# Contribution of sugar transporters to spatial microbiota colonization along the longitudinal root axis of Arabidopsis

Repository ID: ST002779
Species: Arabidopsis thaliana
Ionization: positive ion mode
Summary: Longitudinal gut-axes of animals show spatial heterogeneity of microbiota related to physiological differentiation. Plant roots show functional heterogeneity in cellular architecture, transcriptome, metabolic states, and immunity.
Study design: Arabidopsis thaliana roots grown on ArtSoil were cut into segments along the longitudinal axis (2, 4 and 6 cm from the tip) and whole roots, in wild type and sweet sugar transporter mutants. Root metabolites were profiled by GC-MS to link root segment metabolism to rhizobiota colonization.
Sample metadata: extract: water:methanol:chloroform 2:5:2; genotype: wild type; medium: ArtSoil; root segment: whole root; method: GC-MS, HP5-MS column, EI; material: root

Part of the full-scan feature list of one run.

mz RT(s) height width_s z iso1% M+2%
185.059 833 1.7e4 2 - - -
319.157 833 1.6e4 2 1 33 19
213.032 833 1.6e4 2 - - -
163.097 833 1.2e4 2 1 20 12
245.103 833 1.1e4 2 1 27 -
99.028 833 1.0e4 2 - - -
115.057 833 9.6e3 2 - - -
117.034 833 7.9e3 4 - - -
287.053 833 7.9e3 2 1 21 -
111.010 833 7.7e3 2 - - -
157.061 833 6.8e3 2 - - -
130.071 833 6.7e3 2 - - -
169.038 833 5.7e3 1 - - -
139.003 833 5.6e3 2 - - -
61.012 833 5.5e3 4 - - -
201.060 833 5.0e3 1 - - -
205.055 833 4.9e3 2 - - -
97.048 833 4.7e3 2 - - -
244.099 833 4.6e3 2 - - -
116.041 833 4.6e3 2 - - -
135.029 833 3.8e3 3 - - -
131.036 833 3.8e4 2 1 14 -
67.018 833 3.5e4 2 1 7 -
285.063 833 3.4e4 2 1 22 -
229.109 833 2.2e4 2 1 25 -
301.095 833 2.2e4 2 1 23 -
437.174 833 1.4e4 2 1 38 21
150.052 833 1.4e4 2 - - -
207.036 833 1.3e4 2 1 24 18
72.039 833 1.3e4 2 - - -
215.067 833 1.2e4 2 1 26 -
331.121 833 9.4e3 2 1 36 -
151.041 833 9.1e3 2 1 14 -
141.039 833 8.0e3 2 - - -
421.174 833 7.9e3 2 1 38 -
171.014 833 5.4e3 2 - - -
190.084 833 5.1e3 2 - - -
134.047 833 5.0e3 2 - - -
191.003 833 4.2e3 3 - - -
115.005 833 3.8e3 3 - - -
